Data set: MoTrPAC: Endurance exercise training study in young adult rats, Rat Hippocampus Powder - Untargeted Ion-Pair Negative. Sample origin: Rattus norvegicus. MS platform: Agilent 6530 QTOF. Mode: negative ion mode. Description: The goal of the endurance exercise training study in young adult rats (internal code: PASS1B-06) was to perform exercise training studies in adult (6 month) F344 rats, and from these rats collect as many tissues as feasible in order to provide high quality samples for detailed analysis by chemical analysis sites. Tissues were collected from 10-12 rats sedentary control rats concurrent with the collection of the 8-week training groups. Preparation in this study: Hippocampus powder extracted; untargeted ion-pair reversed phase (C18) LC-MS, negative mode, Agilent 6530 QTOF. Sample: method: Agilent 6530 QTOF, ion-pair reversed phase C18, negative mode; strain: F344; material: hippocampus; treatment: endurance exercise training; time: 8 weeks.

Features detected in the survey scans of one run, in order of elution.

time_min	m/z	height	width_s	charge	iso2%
2.39	539.128	1.0e3	7	-	-
2.41	714.245	3.4e3	8	-	-
2.41	402.159	3.4e3	12	-	-
2.41	325.065	2.4e3	14	-	-
2.41	487.090	2.4e3	9	-	-
2.41	490.098	1.9e3	15	-	-
2.41	617.114	1.5e3	11	-	-
2.41	288.076	1.4e3	21	-	-
2.41	492.092	1.4e3	8	-	-
2.41	699.116	1.4e3	20	-	-
2.41	815.264	1.4e3	7	-	-
2.41	653.202	1.3e3	10	-	-
2.41	696.127	1.3e3	12	-	-
2.41	708.312	1.2e3	7	-	-
2.41	738.177	1.1e3	8	-	-
2.42	478.142	4.0e3	13	-	-
2.42	509.113	3.7e3	13	1	-
2.42	430.076	3.6e3	10	-	-
2.42	472.124	3.4e3	15	-	-
2.42	576.108	2.9e3	15	-	-
2.42	649.191	2.0e3	10	-	-
2.42	616.076	1.5e3	13	-	-
2.42	432.072	1.4e3	10	-	-
2.42	407.068	1.3e3	19	-	-
2.42	500.124	1.3e3	11	-	-
2.42	381.179	1.2e3	6	-	-
2.42	523.053	1.1e3	10	-	-
2.42	807.173	1.0e3	11	-	-
2.44	134.047	3.6e3	13	-	-
2.44	360.998	2.7e3	13	-	-
2.44	540.043	2.7e3	9	-	-
2.44	512.079	2.6e3	14	1	46
2.44	543.195	2.3e3	4	-	-
2.44	543.050	2.1e3	14	-	-
2.44	494.106	2.1e3	15	-	-
2.44	647.183	2.1e3	12	1	-
2.44	545.043	1.6e3	10	-	-
2.44	585.099	1.5e3	13	-	-
2.44	605.155	1.4e3	7	-	-
2.44	382.980	1.3e3	13	-	-
2.44	831.231	1.3e3	6	-	-
2.44	707.118	1.3e3	9	-	-
2.44	656.174	1.0e3	13	-	-
2.44	588.067	1.0e3	8	-	-
2.46	554.128	3.4e3	15	-	-
2.46	401.051	2.6e3	11	-	-
2.46	560.145	2.3e3	5	-	-
2.46	591.113	2.1e3	7	1	-
2.46	982.020	2.1e3	103	-	-
2.46	536.054	1.6e3	6	-	-
2.46	574.094	1.5e3	7	-	-
2.46	429.051	1.1e3	12	-	-
2.46	701.183	1.1e3	8	-	-
2.46	215.065	1.0e3	13	-	-
2.47	546.041	1.4e3	30	-	-
2.47	705.131	1.4e3	20	-	-
2.47	378.116	1.3e3	11	-	-
2.47	612.041	1.2e3	13	-	-
2.47	692.059	1.1e3	10	-	-
2.49	359.003	3.8e3	16	1	-
2.49	423.034	2.4e3	12	-	-
2.49	610.056	1.2e3	6	-	-
2.49	630.035	1.1e3	15	-	-
2.49	565.029	9.9e2	7	-	-
2.51	505.038	2.7e3	14	-	-
2.51	441.006	2.1e3	16	-	-
2.51	534.082	1.9e3	7	-	-
2.51	117.929	1.9e3	17	-	-
2.51	483.053	1.8e3	9	-	-
2.51	443.001	1.5e3	16	-	-
2.51	416.016	1.4e3	15	-	-
2.51	540.968	1.3e3	8	-	-
2.51	506.031	1.1e3	8	-	-
2.51	446.065	1.1e3	10	-	-
2.52	516.991	1.6e3	10	-	-
2.52	581.016	1.1e3	7	-	-
2.52	634.056	1.0e3	8	-	-
2.54	99.926	1.6e3	33	-	-
2.54	702.996	1.4e3	15	-	-
2.56	523.012	1.2e3	9	-	-
2.57	538.992	1.6e3	7	-	-
2.57	516.985	1.2e3	6	-	-
2.59	638.965	1.5e3	11	-	-
2.59	654.943	1.0e3	13	-	-
2.61	299.006	1.8e3	16	-	-
2.61	480.985	1.7e3	22	-	-
2.61	638.972	1.7e3	19	-	-
2.61	456.995	1.5e3	17	-	-
2.61	714.959	1.2e3	7	-	-
2.61	498.984	1.1e3	14	-	-
2.61	1051.944	1.0e3	22	-	-
2.61	656.945	1.0e3	12	-	-
2.62	545.014	1.4e3	6	-	-
2.62	658.941	1.4e3	11	-	-
2.62	740.945	1.1e3	9	-	-
2.64	620.992	1.3e3	17	-	-
2.64	234.976	1.1e3	24	-	-
2.66	474.969	2.0e3	12	-	-
2.66	381.010	1.6e3	20	-	-
2.66	720.974	1.3e3	16	-	-
2.66	374.993	1.3e3	20	-	-
2.66	580.987	1.3e3	13	-	-
2.66	476.964	1.1e3	21	-	-
2.66	217.855	1.1e3	7	-	-
2.67	556.969	2.4e3	14	-	-
2.67	640.967	1.6e3	7	-	-
2.67	558.968	1.2e3	18	1	-
2.67	680.964	1.1e3	9	-	-
2.69	216.854	2.6e3	24	-	-
2.69	463.013	1.8e3	12	-	-
2.69	574.949	1.3e3	12	-	-
2.69	516.956	1.2e3	13	-	-
2.69	562.989	1.0e3	21	-	-
2.69	576.939	9.9e2	11	-	-
2.71	656.956	1.0e3	11	-	-
2.72	598.956	1.3e3	13	-	-
2.77	1037.931	4.1e3	112	-	-
2.77	614.917	9.8e2	7	-	-
2.79	680.954	9.9e2	14	-	-
3.04	463.012	1.2e3	32	-	-
3.07	538.995	1.2e3	21	-	-
3.12	130.945	1.4e3	15	-	-
3.14	482.979	1.0e3	7	-	-
3.15	381.010	1.2e3	16	-	-
3.17	217.003	1.5e3	14	-	-
3.22	574.948	1.1e3	21	-	-
3.24	534.918	1.0e3	14	-	-
3.24	650.930	1.0e3	12	-	-
3.25	598.959	1.3e3	16	-	-
3.27	556.970	1.5e3	18	-	-
3.34	966.000	1.1e3	24	-	-
3.35	118.926	1.1e3	15	-	-
3.40	158.939	4.6e3	30	1	-
3.49	102.976	1.1e3	26	-	-
3.50	580.985	1.1e3	6	-	-
3.50	574.941	1.0e3	4	-	-
3.52	134.895	1.0e3	7	-	-
3.57	940.003	1.5e3	10	-	-
3.57	1079.941	1.3e3	35	-	-
3.57	700.047	1.2e3	4	-	-
3.59	436.109	1.8e3	23	-	-
3.62	349.019	1.9e3	20	-	-
3.62	228.962	1.1e3	15	-	-
3.65	213.966	1.3e3	13	-	-
3.65	347.016	1.2e3	9	-	-
3.67	100.934	3.3e3	21	-	-
3.67	267.073	2.8e3	17	-	-
3.67	117.929	1.1e3	7	-	-
3.69	227.961	3.6e3	19	-	-
3.70	128.035	4.7e3	9	-	-
3.70	98.025	1.6e3	15	-	-
3.70	351.015	1.3e3	12	-	-
3.70	133.924	1.2e3	20	-	-
3.72	293.099	1.4e3	6	-	-
3.72	478.099	1.1e3	22	-	-
3.75	246.973	4.0e3	23	-	-
3.77	346.012	1.3e3	18	-	-
3.77	185.970	1.0e3	16	-	-
3.79	184.972	3.3e3	18	-	-
3.79	315.081	2.4e3	31	-	-
3.79	368.000	1.8e3	8	-	-
3.79	617.099	1.4e3	17	-	-
3.79	243.977	1.3e3	11	-	-
3.80	535.154	1.8e3	5	-	-
3.80	165.960	1.3e3	11	-	-
3.80	181.976	1.2e3	19	-	-
3.80	247.972	1.2e3	15	-	-
3.80	202.983	1.1e3	16	-	-
3.84	368.999	1.2e3	8	-	-
3.85	353.027	1.5e3	20	-	-
3.95	700.047	1.3e3	20	-	-
3.97	500.080	1.0e3	23	-	-
4.00	337.063	1.6e3	17	-	-
4.00	723.031	1.3e3	11	-	-
4.00	909.035	1.1e3	9	1	-
4.00	678.063	1.0e3	30	-	-
4.00	522.065	1.0e3	16	-	-
4.02	718.017	1.4e3	9	-	-
4.04	515.046	2.1e3	17	-	-
4.04	722.028	1.2e3	10	-	-
4.04	540.036	1.0e3	12	-	-
4.04	891.062	9.8e2	14	-	-
4.05	429.137	1.6e3	12	1	-
4.05	353.029	1.4e3	14	-	-
4.12	1037.931	2.5e3	20	-	-
4.14	158.939	2.6e3	7	-	-
4.14	216.853	1.0e3	10	-	-
4.15	1051.946	1.0e3	23	1	-
4.20	698.213	1.9e3	7	-	-
4.22	601.070	1.3e3	7	-	-
4.24	415.122	1.7e3	10	-	-
4.24	113.926	1.5e3	9	-	-
4.25	133.924	1.7e3	9	-	-
4.27	100.934	3.7e3	9	-	-
4.27	317.980	1.9e3	9	-	-
4.27	169.955	1.1e3	8	-	-
4.29	436.052	4.1e3	12	1	-
4.29	318.987	1.7e3	8	-	-
4.29	320.987	1.7e3	12	-	-
4.29	88.041	1.4e3	6	-	-
4.29	144.976	1.3e3	6	-	-
4.29	622.002	1.3e3	11	-	-
4.30	125.966	3.9e3	11	1	-
4.30	322.984	1.4e3	8	-	-
4.30	303.015	1.2e3	11	-	-
4.30	442.068	1.1e3	19	-	-
4.32	472.999	1.1e3	11	1	-
4.34	165.005	1.0e3	7	-	-
4.44	498.172	2.0e3	10	1	-
4.45	365.136	1.4e3	11	-	-
4.55	1023.979	3.5e3	3	-	-
4.55	1062.016	3.4e3	3	-	-
4.55	966.000	3.1e3	5	-	-
4.57	1053.027	2.5e3	3	-	-
4.57	201.957	1.5e3	6	-	-
4.57	1170.976	1.1e3	7	-	-
4.64	445.090	1.0e3	5	-	-
4.67	199.851	1.5e3	31	-	-
4.67	442.084	1.3e3	6	-	-
4.67	498.021	1.1e3	13	-	-
4.69	940.004	1.9e3	11	1	-
4.69	216.855	1.1e3	22	-	-
4.69	337.025	1.0e3	8	-	-
4.70	1040.039	2.8e3	79	1	-
4.72	118.926	1.8e3	29	-	-
4.72	164.072	1.4e3	9	-	-
4.72	576.939	9.9e2	9	-	-
4.75	982.993	1.1e3	34	-	-
4.77	102.976	2.7e3	24	-	-
4.80	1033.988	1.7e3	83	-	-
4.82	117.929	1.1e3	27	-	-
4.83	652.179	1.6e3	12	-	-
4.85	940.000	2.2e3	20	1	-
4.85	130.945	2.0e3	35	-	-
4.87	645.089	2.1e3	14	-	-
4.87	600.033	1.6e3	5	-	-
4.88	975.208	3.0e3	10	1	-
4.88	997.187	1.8e3	9	1	-
4.88	603.041	1.6e3	15	1	-
4.88	660.055	1.5e3	11	-	-
4.88	634.152	1.3e3	13	-	-
4.88	134.895	9.8e2	39	-	-
4.90	428.027	4.8e3	14	1	-
4.90	569.103	3.6e3	14	-	-
4.90	601.039	1.4e3	11	-	-
4.92	159.940	1.1e3	51	-	-
4.95	657.947	1.1e3	20	-	-
4.97	141.017	1.7e3	9	-	-
4.97	627.018	1.3e3	20	-	-
5.07	217.003	1.3e3	28	-	-
5.08	658.954	1.1e3	6	-	-
5.08	623.889	1.1e3	18	-	-
5.08	429.950	1.0e3	27	-	-
5.10	201.958	1.3e3	9	-	-
5.13	425.081	1.4e3	14	-	-
5.13	365.918	1.0e3	34	-	-
5.17	605.909	9.8e2	16	-	-
5.18	742.145	1.0e3	6	-	-
5.20	933.158	1.0e3	13	-	-
5.22	544.977	2.3e3	12	-	-
5.22	557.986	1.3e3	12	-	-
5.22	966.002	1.2e3	16	-	-
5.23	891.113	3.4e3	8	-	-
5.23	467.035	1.5e3	12	-	-
5.23	558.990	1.3e3	6	-	-
5.23	913.095	1.3e3	10	-	-
5.23	549.037	1.0e3	12	-	-
5.25	543.020	1.7e3	9	-	-
5.25	625.024	1.4e3	8	-	-
5.25	216.854	1.1e3	16	-	-
5.27	529.925	1.7e3	12	-	-
5.37	333.060	3.8e3	6	-	-
5.37	779.118	1.2e3	6	-	-
5.38	135.030	2.9e3	9	-	-
5.47	241.013	1.4e3	9	-	-
5.52	518.885	1.2e3	7	-	-
5.52	433.039	1.1e3	7	-	-
5.53	435.959	3.8e3	12	1	-
5.53	569.067	1.8e3	5	-	-
5.53	210.044	1.7e3	10	-	-
5.53	517.976	1.6e3	5	-	-
5.53	598.946	1.6e3	6	-	-
5.53	449.973	1.4e3	9	-	-
5.53	469.035	1.4e3	8	-	-
5.55	465.066	2.2e3	7	-	-
5.55	417.949	2.0e3	9	-	-
5.55	422.928	1.5e3	18	1	-
5.55	447.960	1.5e3	4	-	-
5.57	696.971	1.5e3	6	-	-
5.57	578.125	1.0e3	4	-	-
5.57	597.945	1.0e3	15	-	-
5.58	449.071	2.3e3	6	-	-
5.58	499.967	2.0e3	6	-	-
5.58	254.991	1.2e3	6	-	-
5.60	304.079	2.1e3	4	-	-
5.60	628.882	2.0e3	7	-	-
5.60	117.020	1.6e3	8	-	-
5.60	444.095	1.5e3	6	-	-
5.60	447.017	1.2e3	10	-	-
5.62	596.942	2.9e3	10	1	-
5.62	347.026	1.9e3	5	-	-
5.62	630.899	1.5e3	6	-	-
5.65	723.975	2.0e3	6	-	-
5.65	365.036	1.5e3	8	-	-
5.65	895.979	1.4e3	8	-	-
5.65	373.037	1.3e3	5	-	-
5.65	351.057	1.2e3	8	-	-
5.67	112.988	2.4e3	10	-	-
5.67	739.968	1.1e3	10	-	-
5.67	401.952	1.1e3	15	-	-
5.68	99.009	3.1e3	9	-	-
5.68	115.004	2.8e3	7	-	-
5.68	142.999	2.5e3	15	-	-
5.68	111.009	1.5e3	11	-	-
5.68	145.014	1.0e3	8	-	-
5.70	738.201	3.0e3	7	1	-
5.70	189.004	2.4e3	14	-	-
5.70	1109.304	1.4e3	6	1	-
5.70	584.101	1.1e3	5	-	-
5.72	645.121	1.9e3	11	-	-
5.72	690.022	1.7e3	10	1	-
5.72	896.984	1.3e3	7	1	-
5.72	815.042	1.0e3	8	-	-
5.73	462.033	2.1e3	7	-	-
5.73	174.016	1.9e3	6	-	-
5.73	141.017	1.6e3	5	-	-
5.73	668.100	1.1e3	5	-	-
5.73	538.017	1.0e3	7	-	-
5.73	647.136	1.0e3	10	-	-
5.75	516.008	2.2e3	8	1	-
5.75	721.964	1.3e3	10	-	-
5.75	327.113	1.1e3	11	-	-
5.75	1041.041	1.0e3	22	-	-
5.78	525.041	1.0e3	10	-	-
5.82	196.029	1.5e3	8	-	-
5.83	423.038	1.6e3	5	-	-
5.85	129.020	4.9e3	19	-	-
5.85	367.052	1.6e3	10	1	-
5.85	505.136	1.6e3	5	-	-
5.85	385.062	1.3e3	7	-	-
5.85	419.067	1.2e3	7	-	-
5.87	522.109	3.7e3	4	-	-
5.87	102.976	3.1e3	6	-	-
5.87	1023.978	2.6e3	10	1	-
5.87	554.045	1.4e3	4	-	-
5.87	535.027	1.3e3	5	-	-
5.88	1135.335	2.0e3	6	1	24
5.88	59.014	1.7e3	9	-	-
5.88	310.201	1.4e3	3	-	-
5.88	330.079	1.2e3	6	-	-
5.90	429.058	2.7e3	5	-	-
5.90	383.047	1.7e3	12	-	-
5.90	437.070	1.3e3	4	-	-
5.92	401.057	1.8e3	9	-	-
5.92	298.025	1.7e3	5	-	-
5.92	526.035	1.5e3	3	1	-
5.92	1112.019	1.4e3	3	-	-
5.92	1130.038	1.1e3	5	-	-
5.93	820.966	2.7e3	8	-	-
5.93	790.654	2.5e3	4	-	-
5.93	444.820	2.4e3	3	-	-
5.93	1017.970	2.4e3	5	-	-
5.93	800.001	2.1e3	4	-	-
5.93	602.031	1.7e3	3	-	-
5.93	730.772	1.1e3	4	-	-
5.95	541.789	4.9e3	4	1	-
5.95	560.140	4.9e3	7	1	-
5.95	684.830	3.4e3	4	-	-
5.95	888.631	3.3e3	4	-	-
5.95	737.744	2.8e3	4	-	-
5.95	414.859	2.0e3	6	-	-
5.95	216.928	1.6e3	9	-	-
5.95	722.778	1.2e3	5	-	-
5.95	635.769	1.1e3	7	-	-
5.97	412.882	4.1e3	8	-	-
5.97	512.836	2.7e3	6	-	-
5.97	510.858	2.2e3	7	-	-
5.97	608.837	1.6e3	5	-	-
5.97	778.023	1.3e3	5	-	-
5.98	618.161	3.6e3	5	-	-
5.98	716.138	3.4e3	4	-	-
5.98	314.905	3.0e3	10	-	-
5.98	590.095	1.7e3	5	-	-
6.00	624.801	4.7e3	11	-	-
6.00	428.848	2.1e3	11	-	-
6.00	611.145	2.0e3	20	-	-
6.00	897.978	1.6e3	5	-	-
6.00	956.679	1.1e3	12	-	-
6.00	836.096	1.0e3	5	-	-
6.00	291.084	1.0e3	6	-	-
6.02	388.065	2.1e3	6	-	-
6.02	343.994	1.6e3	8	-	-
6.02	759.725	1.2e3	10	-	-
6.03	526.825	4.8e3	12	-	-
6.03	630.818	4.0e3	10	-	-
6.03	728.795	2.2e3	10	-	-
6.03	940.712	1.2e3	6	-	-
6.05	842.737	3.1e3	10	-	-
6.05	434.864	1.9e3	10	-	-
6.05	548.812	1.1e3	4	-	-
